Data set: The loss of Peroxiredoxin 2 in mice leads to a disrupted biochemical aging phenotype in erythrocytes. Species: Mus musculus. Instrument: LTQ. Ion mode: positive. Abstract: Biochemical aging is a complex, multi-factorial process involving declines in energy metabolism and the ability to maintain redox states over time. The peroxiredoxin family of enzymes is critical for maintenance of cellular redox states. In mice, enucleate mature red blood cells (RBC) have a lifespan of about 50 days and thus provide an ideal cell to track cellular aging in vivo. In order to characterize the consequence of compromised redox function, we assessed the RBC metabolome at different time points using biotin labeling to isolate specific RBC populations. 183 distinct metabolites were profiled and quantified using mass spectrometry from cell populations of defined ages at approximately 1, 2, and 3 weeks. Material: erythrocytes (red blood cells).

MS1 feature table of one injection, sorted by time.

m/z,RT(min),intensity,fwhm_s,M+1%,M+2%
863.5,6.24,3.4e4,3,-,-
463.4,6.24,2.9e4,5,-,-
644.1,6.24,2.5e4,4,-,-
885.4,6.24,2.3e4,2,-,-
685.5,6.24,2.3e4,4,-,-
352.2,6.24,2.2e4,4,-,-
765.5,6.24,2.0e4,3,-,-
555.1,6.24,2.0e4,3,-,-
314.3,6.24,1.8e4,10,-,-
631.6,6.24,1.7e4,4,-,-
703.4,6.24,1.4e4,4,-,-
954.3,6.24,1.2e4,3,-,-
399.3,6.24,1.2e4,4,-,-
836.2,6.25,6.3e4,3,-,-
519.3,6.25,5.3e4,5,-,-
799.2,6.25,4.9e4,5,-,-
533.5,6.25,4.8e4,5,-,-
429.0,6.25,4.3e4,4,-,-
548.3,6.25,4.2e4,4,-,-
498.3,6.25,3.9e4,3,-,-
888.4,6.25,3.7e4,5,-,-
327.1,6.25,3.6e4,5,-,-
873.8,6.25,3.3e4,4,-,-
518.6,6.25,3.1e4,4,-,-
650.7,6.25,2.8e4,4,-,-
918.5,6.25,2.7e4,3,-,-
532.1,6.25,2.5e4,4,-,-
884.4,6.25,2.5e4,4,-,-
226.2,6.25,2.4e4,8,-,-
607.9,6.25,2.3e4,4,-,-
619.4,6.25,2.2e4,8,-,-
522.3,6.25,2.2e4,3,-,-
501.1,6.25,2.2e4,5,-,-
647.7,6.25,2.1e4,3,-,-
651.6,6.25,2.1e4,3,-,-
577.8,6.25,1.9e4,2,-,-
868.4,6.25,1.9e4,7,-,-
316.2,6.25,1.9e4,6,-,-
725.5,6.25,1.6e4,2,-,-
380.3,6.25,1.5e4,3,-,-
539.4,6.25,1.4e4,3,-,-
761.5,6.25,1.3e4,3,-,-
537.6,6.25,1.3e4,3,-,-
542.9,6.25,1.3e4,4,-,-
363.0,6.25,1.0e4,4,-,-
835.4,6.26,5.9e4,4,-,-
787.5,6.26,5.7e4,5,66,-
280.1,6.26,4.8e4,24,-,-
406.8,6.26,4.5e4,3,-,-
664.0,6.26,4.5e4,6,57,-
318.6,6.26,3.9e4,8,-,-
666.8,6.26,3.7e4,2,-,-
301.1,6.26,3.2e4,3,-,-
520.3,6.26,3.1e4,4,-,-
848.6,6.26,2.8e4,7,-,-
691.2,6.26,2.4e4,3,-,-
235.1,6.26,2.3e4,17,-,-
568.8,6.26,2.0e4,2,-,-
276.1,6.26,2.0e4,12,-,-
228.1,6.26,1.8e4,3,-,-
842.3,6.26,1.8e4,3,-,-
739.3,6.26,1.7e4,2,-,-
689.9,6.26,1.7e4,2,-,-
542.3,6.26,1.5e4,6,-,-
901.5,6.26,1.4e4,3,-,-
508.3,6.26,1.4e4,4,-,-
223.0,6.26,6.9e4,25,-,-
477.5,6.26,6.0e4,3,-,-
302.1,6.26,4.3e4,6,-,-
306.4,6.26,4.1e4,4,-,-
304.9,6.26,3.8e4,2,-,-
218.1,6.26,3.7e4,8,-,-
534.2,6.26,3.4e4,4,-,-
552.5,6.26,2.5e4,4,-,-
713.1,6.26,2.4e4,5,-,-
659.2,6.26,2.3e4,3,-,-
312.1,6.26,2.3e4,5,-,-
321.3,6.26,2.3e4,4,-,-
517.8,6.26,2.2e4,3,-,-
266.1,6.26,1.9e4,3,-,-
882.3,6.26,1.8e4,4,-,-
622.6,6.26,1.7e4,4,-,-
733.6,6.26,1.6e4,2,-,-
633.1,6.26,1.6e4,3,-,-
536.5,6.26,1.5e4,2,-,-
475.4,6.26,1.3e4,3,-,-
363.3,6.26,1.1e4,3,-,-
377.5,6.27,4.6e4,2,-,-
100.2,6.27,4.1e4,27,-,-
637.2,6.27,3.6e4,11,-,-
297.1,6.27,3.5e4,17,-,-
772.6,6.27,3.5e4,1,-,-
213.0,6.27,3.4e4,15,-,-
449.4,6.27,3.3e4,8,-,-
425.5,6.27,2.8e4,3,-,-
162.2,6.27,2.8e4,13,-,-
630.3,6.27,2.8e4,3,-,-
311.1,6.27,2.7e4,4,-,-
529.4,6.27,2.7e4,6,-,-
288.1,6.27,2.6e4,17,-,-
547.3,6.27,2.6e4,6,-,-
450.1,6.27,2.5e4,3,-,-
232.1,6.27,2.4e4,15,-,-
332.6,6.27,2.4e4,5,-,-
444.2,6.27,2.1e4,2,-,-
887.7,6.27,2.0e4,4,-,-
293.1,6.27,2.0e4,15,-,-
556.1,6.27,1.9e4,4,-,-
602.4,6.27,1.6e4,2,-,-
925.3,6.27,1.3e4,4,-,-
238.3,6.27,1.1e4,3,-,-
823.3,6.27,6.3e4,2,-,-
302.8,6.27,6.2e4,3,-,-
479.2,6.27,4.9e4,4,-,-
822.3,6.27,3.9e4,2,-,-
528.3,6.27,3.6e4,6,-,-
104.2,6.27,3.0e4,16,-,-
336.4,6.27,2.8e4,3,-,-
740.8,6.27,2.7e4,3,-,-
491.4,6.27,2.7e4,5,-,-
551.7,6.27,2.6e4,3,-,-
497.1,6.27,2.6e4,2,-,-
531.4,6.27,2.5e4,6,-,-
889.8,6.27,2.3e4,3,-,-
331.9,6.27,2.3e4,5,-,-
623.8,6.27,2.1e4,4,-,-
476.3,6.27,2.1e4,3,-,-
715.5,6.27,1.9e4,4,-,-
267.1,6.27,1.9e4,6,-,-
749.2,6.27,1.9e4,3,-,-
457.3,6.27,1.9e4,6,-,-
254.3,6.27,1.9e4,6,-,-
695.1,6.27,1.8e4,2,-,-
316.4,6.27,1.8e4,2,-,-
680.7,6.27,1.7e4,3,-,-
371.2,6.27,1.6e4,2,-,-
525.5,6.27,1.5e4,2,-,-
742.5,6.27,1.5e4,3,-,-
843.2,6.27,1.4e4,4,-,-
322.5,6.28,3.9e4,6,-,-
225.0,6.28,3.4e4,9,-,-
193.0,6.28,3.3e4,7,-,-
318.9,6.28,2.9e4,3,-,-
237.0,6.28,2.9e4,9,-,-
320.7,6.28,2.7e4,7,-,-
570.2,6.28,2.5e4,3,-,-
439.5,6.28,2.3e4,3,-,-
464.1,6.28,1.8e4,2,-,-
314.0,6.28,1.7e4,2,-,-
292.2,6.29,2.0e4,8,-,-
305.3,6.29,1.6e4,2,-,-
499.1,6.29,1.6e4,2,-,-
275.0,6.29,1.3e4,9,-,-
347.0,6.29,1.2e4,4,-,-
546.2,6.29,5.5e4,2,-,-
806.7,6.29,4.2e4,2,-,-
459.8,6.29,1.4e4,2,-,-
218.9,6.30,3.7e4,11,-,-
321.8,6.30,1.8e4,6,-,-
192.0,6.31,4.0e4,15,-,-
291.2,6.31,1.7e4,4,-,-
249.0,6.31,1.5e4,5,-,-
315.0,6.31,1.1e4,2,-,-
349.0,6.31,1.1e4,2,-,-
246.0,6.32,7.0e4,7,-,-
229.1,6.32,5.9e4,7,-,-
188.0,6.32,3.3e4,13,-,-
254.0,6.32,2.3e4,11,-,-
228.0,6.32,2.2e4,7,-,-
118.2,6.32,2.1e4,24,-,-
390.4,6.32,1.8e4,4,-,-
335.9,6.32,1.5e4,4,-,-
126.2,6.32,1.2e4,8,-,-
362.6,6.32,9.8e3,4,-,-
171.2,6.33,5.4e4,34,-,-
230.1,6.33,2.6e4,10,-,-
274.0,6.33,2.3e4,7,-,-
340.3,6.33,2.1e4,8,-,-
410.1,6.33,4.2e4,5,-,-
242.1,6.33,2.6e4,4,-,-
382.0,6.33,1.0e4,10,-,-
309.9,6.34,3.4e4,6,-,-
257.0,6.34,2.6e4,17,-,-
140.2,6.34,1.5e4,24,-,-
352.8,6.34,1.1e4,3,-,-
214.1,6.35,2.1e4,41,-,-
247.0,6.35,2.0e4,11,-,-
416.5,6.35,9.5e3,3,-,-
233.1,6.35,3.1e4,11,-,-
323.1,6.35,2.6e4,11,-,-
265.0,6.35,2.0e4,3,-,-
142.2,6.35,1.8e4,6,-,-
385.3,6.35,1.4e4,4,-,-
202.0,6.36,6.7e4,27,-,-
295.0,6.36,4.7e4,13,-,-
245.1,6.36,3.9e4,10,-,-
308.9,6.36,3.9e4,10,-,-
295.9,6.36,3.8e4,9,-,-
132.1,6.36,2.5e4,28,-,-
284.0,6.36,2.3e4,9,-,-
231.1,6.36,2.1e4,13,-,-
252.0,6.36,1.7e4,13,-,-
305.1,6.36,1.2e4,4,-,-
341.4,6.36,1.1e4,4,-,-
358.7,6.36,1.0e4,4,-,-
365.1,6.36,9.5e3,4,-,-
425.6,6.37,1.6e4,2,-,-
305.9,6.37,1.6e4,6,-,-
363.2,6.37,1.6e4,7,-,-
405.8,6.37,1.5e4,3,-,-
364.4,6.37,1.0e4,4,-,-
345.0,6.37,9.6e3,5,-,-
526.1,6.38,3.2e4,8,-,-
220.0,6.38,2.8e4,15,-,-
313.0,6.38,2.7e4,19,-,-
244.1,6.38,2.2e4,7,-,-
237.1,6.38,2.0e4,15,-,-
282.0,6.38,2.0e4,9,-,-
330.9,6.38,1.5e4,7,-,-
287.0,6.38,2.7e4,23,-,-
265.9,6.38,1.6e4,11,-,-
383.4,6.38,1.6e4,4,-,-
406.8,6.38,1.2e4,2,-,-
540.2,6.38,1.1e4,10,-,-
162.1,6.39,3.7e4,19,-,-
337.9,6.39,3.6e4,7,-,-
298.0,6.39,3.6e4,15,-,-
236.0,6.39,2.8e4,4,-,-
216.1,6.39,2.7e4,13,-,-
255.1,6.39,2.6e4,15,-,-
329.1,6.39,2.0e4,4,-,-
363.7,6.39,1.9e4,7,-,-
261.2,6.39,1.8e4,11,-,-
315.0,6.39,1.7e4,7,-,-
303.1,6.39,1.4e4,5,-,-
343.0,6.39,1.2e4,6,-,-
327.2,6.39,1.1e4,5,-,-
441.3,6.39,9.7e3,3,-,-
262.0,6.39,2.9e4,11,-,-
316.0,6.39,1.9e4,10,-,-
340.6,6.39,1.5e4,3,-,-
301.9,6.39,1.5e4,2,-,-
259.8,6.40,5.0e4,18,-,-
300.0,6.40,2.5e4,18,-,-
339.0,6.40,2.0e4,4,-,-
253.1,6.40,1.9e4,17,-,-
243.1,6.40,1.9e4,17,-,-
364.9,6.40,1.2e4,3,-,-
150.1,6.41,7.0e4,46,-,-
136.2,6.41,6.2e4,13,-,-
183.1,6.41,4.4e4,33,-,-
311.0,6.41,1.6e4,11,-,-
419.0,6.41,1.4e4,7,-,-
321.2,6.41,1.2e4,3,-,-
114.2,6.41,5.7e4,39,-,-
147.1,6.41,5.4e4,24,-,-
285.1,6.41,3.0e4,10,-,-
138.2,6.41,2.2e4,38,-,-
299.0,6.42,2.6e4,29,-,-
250.0,6.42,2.2e4,15,-,-
258.0,6.42,1.9e4,10,-,-
144.2,6.42,1.8e4,19,-,-
467.9,6.42,9.8e3,1,-,-
210.9,6.43,4.6e4,18,-,-
170.1,6.43,4.4e4,24,-,-
222.0,6.43,3.3e4,16,-,-
806.4,6.43,1.2e4,9,-,-
359.8,6.43,1.2e4,4,-,-
408.4,6.43,1.1e4,4,-,-
333.1,6.43,9.6e3,3,-,-
411.2,6.44,7.0e4,6,-,-
215.0,6.44,2.7e4,15,-,-
311.9,6.44,1.8e4,10,-,-
405.3,6.44,1.1e4,4,-,-
251.0,6.44,2.6e4,26,-,-
134.2,6.44,2.3e4,31,-,-
387.9,6.44,9.9e3,4,-,-
402.9,6.46,1.3e4,4,-,-
326.4,6.46,1.2e4,3,-,-
322.1,6.46,1.1e4,7,-,-
193.2,6.46,4.2e4,19,-,-
410.6,6.46,2.7e4,5,-,-
338.9,6.46,1.8e4,7,-,-
398.1,6.46,1.2e4,5,-,-
368.3,6.47,9.5e3,2,-,-
411.9,6.48,3.7e4,5,-,-
158.2,6.48,1.8e4,45,-,-
408.8,6.48,1.2e4,3,-,-
805.1,6.49,2.1e4,9,-,-
390.4,6.50,1.3e4,5,-,-
340.2,6.50,1.0e4,7,-,-
123.2,6.51,3.0e4,13,-,-
294.1,6.51,1.1e4,5,-,-
291.9,6.52,1.0e4,3,-,-
467.8,6.54,1.4e4,3,-,-
352.1,6.54,1.0e4,3,-,-
260.9,6.55,1.1e4,7,-,-
257.3,6.59,1.3e4,5,-,-
293.2,6.59,9.7e3,9,-,-
412.4,6.61,1.2e4,3,-,-
805.5,6.67,1.5e4,7,-,-
113.2,6.67,1.4e4,13,-,-
131.1,6.69,2.6e4,44,-,-
336.3,6.70,1.5e4,4,-,-
127.2,6.73,5.5e4,42,-,-
116.1,6.73,5.3e4,2,-,-
143.1,6.73,3.1e4,45,-,-
117.1,6.73,2.6e4,37,-,-
125.1,6.73,1.4e4,41,-,-
122.2,6.74,1.4e4,35,-,-
337.0,6.74,1.2e4,4,-,-
410.8,6.77,1.6e4,6,-,-
804.7,6.79,1.0e4,4,-,-
209.2,6.80,3.5e4,18,-,-
120.2,6.80,1.4e4,43,-,-
411.6,6.83,2.0e4,3,-,-
323.0,6.83,1.3e4,4,-,-
336.4,6.85,1.2e4,3,-,-
115.2,6.87,2.8e4,43,-,-
116.1,6.87,4.7e4,2,-,-
128.2,6.87,2.2e4,3,-,-
156.2,6.87,1.3e4,8,-,-
409.5,6.88,9.6e3,11,-,-
329.2,6.89,1.3e4,8,-,-
804.6,6.90,1.0e4,4,-,-
410.2,6.91,1.4e4,5,-,-
312.4,6.93,1.1e4,4,-,-
295.1,6.94,1.4e4,6,-,-
336.8,7.02,1.9e4,15,-,-
295.8,7.02,1.1e4,3,-,-
409.9,7.02,1.0e4,11,-,-
411.5,7.10,2.3e4,20,-,-
337.1,7.11,9.6e3,6,-,-
804.9,7.16,1.0e4,8,-,-
805.7,7.16,1.2e4,4,-,-
295.2,7.24,1.1e4,14,-,-
411.9,7.27,1.6e4,12,33,-
411.1,7.32,2.2e4,7,-,-
106.2,7.45,1.2e4,3,-,-
410.3,7.48,9.5e3,4,-,-
